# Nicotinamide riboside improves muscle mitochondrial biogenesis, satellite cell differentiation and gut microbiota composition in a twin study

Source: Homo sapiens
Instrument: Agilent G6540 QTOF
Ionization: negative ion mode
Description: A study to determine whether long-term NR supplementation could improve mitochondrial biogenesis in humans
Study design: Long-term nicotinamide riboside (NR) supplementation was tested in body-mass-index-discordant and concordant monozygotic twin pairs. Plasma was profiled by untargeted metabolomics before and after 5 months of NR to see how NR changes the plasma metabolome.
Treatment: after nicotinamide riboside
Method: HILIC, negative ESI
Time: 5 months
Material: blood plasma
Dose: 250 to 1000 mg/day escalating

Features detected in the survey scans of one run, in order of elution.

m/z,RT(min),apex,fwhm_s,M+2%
544.992,2.64,8.5e2,9,-
713.003,2.65,9.5e2,7,-
442.991,2.65,9.3e2,7,-
546.994,2.65,8.0e2,4,-
468.996,2.65,8.0e2,6,-
647.004,2.66,9.7e2,18,-
480.999,2.66,9.2e2,5,-
707.002,2.66,9.1e2,14,-
598.993,2.66,8.8e2,9,-
560.997,2.66,8.7e2,6,-
436.990,2.66,8.2e2,4,-
656.998,2.67,9.9e2,15,-
568.995,2.67,9.7e2,3,-
262.992,2.67,9.6e2,8,-
608.995,2.67,9.0e2,29,-
542.995,2.68,9.7e2,29,-
563.003,2.68,8.4e2,4,-
626.989,2.69,9.7e2,9,-
486.995,2.69,8.8e2,7,-
236.982,2.69,8.0e2,9,-
482.994,2.70,9.9e2,16,-
801.006,2.70,9.2e2,11,-
370.993,2.70,8.7e2,8,-
705.007,2.70,8.5e2,17,-
717.002,2.70,7.9e2,47,-
420.999,2.71,1.1e3,11,-
513.000,2.71,1.0e3,28,-
350.990,2.71,9.6e2,4,-
487.003,2.71,9.1e2,6,-
394.984,2.72,9.2e2,4,-
737.002,2.72,9.2e2,28,-
274.993,2.72,9.1e2,44,-
594.994,2.72,8.6e2,11,-
741.004,2.72,8.2e2,19,-
516.999,2.73,8.5e2,4,-
520.988,2.73,8.5e2,4,-
392.984,2.73,7.9e2,4,-
446.995,2.74,1.0e3,3,-
534.997,2.74,9.7e2,50,-
560.999,2.74,9.1e2,13,-
576.995,2.74,9.0e2,3,-
466.998,2.74,8.9e2,8,-
721.007,2.75,9.4e2,27,-
572.995,2.75,9.3e2,19,-
699.006,2.75,8.2e2,5,-
636.998,2.76,1.0e3,37,-
474.995,2.76,9.0e2,10,-
532.998,2.77,1.1e3,24,-
676.998,2.77,8.6e2,24,-
414.996,2.77,8.6e2,13,-
538.999,2.78,1.2e3,7,-
180.973,2.78,1.0e3,7,-
306.999,2.78,1.0e3,13,-
570.994,2.78,9.4e2,21,-
180.989,2.78,9.4e2,5,-
620.999,2.78,9.0e2,21,-
554.999,2.79,9.9e2,9,-
588.998,2.79,9.4e2,23,-
465.000,2.79,9.2e2,6,-
643.001,2.79,9.1e2,15,-
755.002,2.79,8.7e2,34,-
312.992,2.79,8.6e2,7,-
624.996,2.79,8.5e2,34,-
412.992,2.79,8.3e2,12,-
601.004,2.79,8.1e2,7,-
113.988,2.79,7.9e2,7,-
332.997,2.80,1.0e3,16,-
292.988,2.80,8.9e2,39,-
528.998,2.80,8.6e2,10,-
352.995,2.80,8.3e2,8,-
479.002,2.80,8.0e2,5,-
354.994,2.81,1.0e3,15,-
262.995,2.81,9.7e2,43,-
587.003,2.81,8.5e2,4,-
522.998,2.82,1.0e3,34,-
322.996,2.82,9.2e2,4,-
442.995,2.82,8.8e2,12,-
808.996,2.82,8.0e2,9,-
338.991,2.83,1.1e3,5,-
542.997,2.83,1.0e3,26,-
719.006,2.83,9.5e2,13,-
724.996,2.83,8.4e2,14,-
566.997,2.83,8.1e2,9,-
478.993,2.83,8.1e2,9,-
863.002,2.83,8.0e2,25,-
562.996,2.84,1.1e3,10,-
538.990,2.84,8.1e2,7,-
586.999,2.84,7.9e2,4,-
487.005,2.85,1.0e3,5,-
552.995,2.85,9.8e2,15,-
466.997,2.85,9.8e2,15,-
799.003,2.85,9.1e2,25,-
430.995,2.85,8.9e2,26,-
873.006,2.85,8.0e2,21,-
456.997,2.86,1.1e3,18,-
697.000,2.86,8.8e2,18,-
414.997,2.86,8.8e2,20,-
669.008,2.86,8.1e2,9,83
660.996,2.86,8.1e2,11,-
622.994,2.86,8.1e2,11,-
226.996,2.87,1.2e3,24,-
550.996,2.87,1.0e3,13,-
690.999,2.87,9.5e2,16,-
514.998,2.87,9.3e2,28,-
250.995,2.87,8.8e2,7,-
556.994,2.87,8.1e2,4,-
454.993,2.87,7.9e2,4,-
485.001,2.88,1.2e3,8,-
470.993,2.88,1.0e3,23,-
568.999,2.88,9.6e2,11,-
564.995,2.89,1.1e3,13,-
578.995,2.89,8.8e2,9,-
657.007,2.89,8.1e2,9,-
739.002,2.89,7.9e2,26,-
480.993,2.90,1.2e3,18,-
356.995,2.90,1.0e3,6,-
422.998,2.90,1.0e3,23,-
334.991,2.90,1.0e3,9,-
510.997,2.90,1.0e3,5,-
474.996,2.90,9.6e2,29,-
733.005,2.90,9.1e2,43,-
699.014,2.90,9.1e2,5,-
468.998,2.91,1.2e3,17,-
448.993,2.91,1.0e3,13,-
590.998,2.91,1.0e3,26,-
341.000,2.91,9.7e2,22,-
769.001,2.91,9.1e2,39,-
673.002,2.91,8.4e2,18,-
781.005,2.91,8.2e2,20,-
410.996,2.91,8.2e2,6,-
711.010,2.91,8.1e2,3,-
689.001,2.91,8.1e2,36,-
530.997,2.92,1.1e3,24,-
426.988,2.92,9.8e2,20,-
704.998,2.92,9.4e2,9,-
496.997,2.92,9.0e2,23,-
587.003,2.92,8.9e2,17,-
284.999,2.92,8.9e2,9,-
901.007,2.92,8.1e2,24,-
403.002,2.92,7.9e2,6,-
324.992,2.93,1.1e3,37,-
464.996,2.93,1.1e3,22,-
731.002,2.93,9.8e2,39,-
406.995,2.93,9.2e2,15,-
344.990,2.93,8.7e2,7,-
322.993,2.93,8.7e2,16,-
634.997,2.93,8.5e2,10,-
113.989,2.93,8.3e2,13,-
500.995,2.94,1.1e3,22,-
585.000,2.94,1.1e3,21,-
612.997,2.94,9.6e2,17,-
651.006,2.94,9.4e2,6,-
516.996,2.94,8.9e2,10,-
486.997,2.94,8.8e2,23,-
392.991,2.94,8.2e2,10,-
512.993,2.94,8.1e2,4,-
685.011,2.94,8.0e2,17,-
624.988,2.95,1.0e3,7,-
654.999,2.95,9.1e2,21,-
668.999,2.95,9.1e2,26,-
681.007,2.95,8.9e2,27,-
637.005,2.95,8.3e2,20,-
350.992,2.96,1.3e3,30,-
398.994,2.96,9.2e2,24,-
413.000,2.96,8.8e2,12,-
616.997,2.97,9.8e2,18,-
647.004,2.97,9.1e2,15,-
797.012,2.97,8.2e2,13,-
334.996,2.97,8.1e2,6,-
538.998,2.98,1.1e3,17,-
356.996,2.98,1.0e3,13,-
436.994,2.98,9.5e2,18,-
519.000,2.98,8.9e2,6,-
836.996,2.98,8.2e2,13,-
939.012,2.98,8.2e2,6,-
703.003,2.98,8.1e2,20,-
525.001,2.98,8.0e2,4,-
438.993,2.99,1.1e3,16,-
394.993,2.99,9.4e2,10,-
537.000,2.99,9.3e2,21,-
460.994,2.99,9.1e2,28,-
420.995,2.99,8.4e2,12,-
628.999,2.99,8.2e2,7,-
796.997,2.99,8.1e2,13,-
438.998,3.00,1.3e3,9,-
256.986,3.00,1.1e3,6,-
416.998,3.00,1.1e3,23,-
344.986,3.00,1.0e3,10,-
517.003,3.00,1.0e3,8,-
488.990,3.00,1.0e3,10,-
402.997,3.00,9.0e2,12,-
484.991,3.00,8.6e2,8,-
743.006,3.00,8.3e2,16,-
577.002,3.00,8.1e2,13,-
306.995,3.01,1.0e3,12,-
661.003,3.01,8.7e2,13,-
750.998,3.01,8.6e2,18,-
491.005,3.02,1.2e3,6,-
362.993,3.02,1.1e3,22,-
288.994,3.02,9.6e2,10,-
388.995,3.02,9.4e2,22,-
504.998,3.02,9.2e2,10,-
512.997,3.02,8.9e2,8,-
556.998,3.02,8.7e2,13,-
318.989,3.03,1.1e3,10,-
314.992,3.03,1.0e3,12,-
502.997,3.03,9.3e2,11,-
432.992,3.04,9.6e2,4,-
514.999,3.04,9.2e2,10,-
657.000,3.04,8.8e2,12,-
412.990,3.04,8.5e2,9,-
365.002,3.04,8.3e2,10,-
254.989,3.04,8.1e2,9,-
505.006,3.05,1.0e3,5,-
346.996,3.05,1.0e3,9,-
356.991,3.05,1.0e3,12,-
565.000,3.05,9.4e2,12,-
634.995,3.05,9.0e2,7,-
600.998,3.05,8.8e2,13,-
494.994,3.05,8.5e2,6,-
607.007,3.05,8.4e2,6,-
633.000,3.06,1.1e3,10,-
400.997,3.06,1.1e3,17,-
368.990,3.06,1.0e3,7,-
695.006,3.06,1.0e3,6,-
617.007,3.06,9.0e2,9,-
545.000,3.06,8.8e2,11,-
598.999,3.06,8.8e2,7,-
741.002,3.07,1.0e3,4,-
406.995,3.07,1.0e3,7,-
516.993,3.07,1.0e3,10,-
610.998,3.07,1.0e3,41,-
341.003,3.07,9.7e2,9,-
418.994,3.07,8.9e2,19,-
851.002,3.07,8.3e2,9,-
630.999,3.07,8.2e2,7,-
338.994,3.08,1.2e3,10,-
480.999,3.08,1.1e3,19,-
520.996,3.08,1.0e3,26,-
546.997,3.08,9.9e2,8,-
482.995,3.08,9.8e2,7,-
259.001,3.08,8.7e2,17,-
426.991,3.08,8.6e2,12,-
342.991,3.08,8.4e2,6,-
608.998,3.08,8.1e2,9,-
699.010,3.08,8.0e2,5,-
244.987,3.09,1.2e3,12,-
596.998,3.09,1.1e3,27,-
500.993,3.09,9.9e2,10,-
372.993,3.09,9.6e2,29,-
448.990,3.09,9.6e2,10,-
428.998,3.09,9.1e2,18,-
636.995,3.09,8.3e2,7,-
711.004,3.09,8.3e2,18,-
613.006,3.09,7.9e2,6,-
528.995,3.10,9.9e2,10,-
526.996,3.10,9.7e2,28,-
332.997,3.10,9.6e2,7,-
729.001,3.10,9.4e2,9,-
250.995,3.10,8.8e2,9,-
370.995,3.10,8.6e2,23,-
360.991,3.10,8.3e2,23,-
492.996,3.10,8.2e2,4,-
248.962,3.11,1.2e3,29,-
456.989,3.11,9.9e2,7,-
484.998,3.11,9.7e2,10,-
389.002,3.11,9.5e2,9,-
566.997,3.11,9.0e2,12,-
570.998,3.11,8.3e2,6,-
630.987,3.12,8.9e2,4,-
709.007,3.12,8.8e2,7,-
569.002,3.12,8.4e2,15,-
396.997,3.13,9.8e2,9,-
348.994,3.13,9.5e2,7,-
674.998,3.13,9.1e2,10,-
306.989,3.13,8.6e2,5,-
378.998,3.15,8.4e2,6,-
1220.459,3.18,1.1e3,4,-
550.766,3.19,1.2e3,6,-
466.804,3.19,1.1e3,6,-
1136.494,3.19,1.1e3,5,-
382.842,3.19,1.1e3,6,-
1304.423,3.19,8.6e2,4,-
1474.344,3.20,9.1e2,3,-
120.928,3.25,1.0e3,2,-
418.998,3.26,1.0e3,4,-
354.988,3.26,8.0e2,9,-
1006.077,3.27,1.3e3,3,-
1002.087,3.27,1.2e3,4,-
468.992,3.27,1.0e3,3,-
778.287,3.27,8.3e2,3,-
330.700,3.28,1.1e3,4,-
1008.073,3.28,1.1e3,2,-
473.002,3.28,9.5e2,6,-
706.353,3.28,8.8e2,4,-
314.991,3.28,8.6e2,6,-
1000.083,3.29,9.2e2,2,-
484.557,3.37,8.5e2,14,-
455.000,3.38,1.2e3,16,-
534.998,3.38,1.1e3,15,-
428.996,3.38,1.0e3,15,-
162.840,3.38,1.0e3,7,-
250.993,3.38,9.5e2,6,-
382.996,3.38,9.4e2,6,-
474.994,3.38,9.1e2,17,-
252.991,3.38,9.0e2,13,-
569.006,3.38,8.7e2,3,-
342.985,3.38,8.4e2,6,-
160.843,3.38,8.3e2,15,-
440.994,3.39,1.2e3,5,-
300.992,3.39,1.2e3,7,-
552.993,3.39,1.2e3,4,-
771.004,3.39,1.2e3,4,-
284.999,3.39,1.1e3,10,-
112.896,3.39,1.1e3,10,-
316.991,3.39,1.1e3,5,-
584.997,3.39,1.1e3,12,-
706.354,3.39,1.1e3,10,-
462.995,3.39,1.1e3,8,-
597.004,3.39,1.0e3,15,-
540.995,3.39,1.0e3,10,-
482.559,3.39,1.0e3,18,-
545.001,3.39,9.8e2,18,-
318.995,3.39,9.7e2,9,-
651.000,3.39,9.0e2,11,-
446.997,3.39,8.9e2,5,-
677.002,3.39,8.7e2,7,-
1008.076,3.39,8.7e2,8,-
360.984,3.39,8.6e2,7,-
1000.081,3.39,8.3e2,10,-
841.002,3.39,8.3e2,4,-
655.007,3.39,8.0e2,6,-
344.987,3.40,1.1e3,5,-
508.995,3.40,1.1e3,47,-
548.999,3.40,1.1e3,6,-
386.991,3.40,1.1e3,63,-
438.991,3.40,1.1e3,7,-
559.002,3.40,1.1e3,5,-
492.998,3.40,1.1e3,6,-
294.991,3.40,1.1e3,6,-
380.990,3.40,1.0e3,7,-
558.489,3.40,1.0e3,6,-
306.997,3.40,1.0e3,8,-
679.005,3.40,1.0e3,13,-
398.999,3.40,1.0e3,17,-
779.005,3.40,1.0e3,57,-
402.998,3.40,9.5e2,10,-
228.991,3.40,9.4e2,20,-
256.767,3.40,9.3e2,15,-
502.998,3.40,9.2e2,12,-
715.001,3.40,8.9e2,14,-
733.003,3.40,8.9e2,32,-
288.993,3.40,8.7e2,17,-
463.000,3.40,8.7e2,11,-
240.991,3.40,8.6e2,7,-
296.997,3.40,8.6e2,12,-
661.005,3.40,8.5e2,6,-
330.996,3.40,8.2e2,7,-
488.990,3.40,8.1e2,10,-
496.997,3.41,1.2e3,11,-
549.006,3.41,1.2e3,9,-
334.695,3.41,1.2e3,18,-
564.999,3.41,1.1e3,37,-
318.988,3.41,1.1e3,11,-
304.991,3.41,1.1e3,13,-
292.987,3.41,1.1e3,6,-
563.000,3.41,1.1e3,28,-
663.005,3.41,1.0e3,10,-
594.999,3.41,1.0e3,8,-
556.491,3.41,1.0e3,9,-
526.996,3.41,1.0e3,59,-
731.007,3.41,1.0e3,8,-
494.993,3.41,9.6e2,4,-
769.007,3.41,9.4e2,12,-
513.001,3.41,9.3e2,12,-
478.998,3.41,9.2e2,12,-
531.001,3.41,9.0e2,29,-
341.002,3.41,9.0e2,4,-
634.995,3.41,8.9e2,7,-
607.005,3.41,8.8e2,10,-
414.993,3.41,8.7e2,12,-
630.424,3.41,8.6e2,11,-
524.993,3.41,8.6e2,8,-
628.997,3.41,8.5e2,7,-
632.418,3.41,8.3e2,12,-
778.287,3.41,8.3e2,6,-
366.996,3.42,1.2e3,7,-
619.003,3.42,1.1e3,14,-
486.999,3.42,1.1e3,20,-
312.993,3.42,1.0e3,29,-
687.008,3.42,1.0e3,6,-
500.995,3.42,1.0e3,16,-
621.002,3.42,9.7e2,10,-
640.996,3.42,9.6e2,22,-
683.003,3.42,9.5e2,9,-
599.000,3.42,9.5e2,9,-
412.994,3.42,9.4e2,10,-
480.562,3.42,9.3e2,16,-
745.008,3.42,9.0e2,13,-
713.005,3.42,8.7e2,8,-
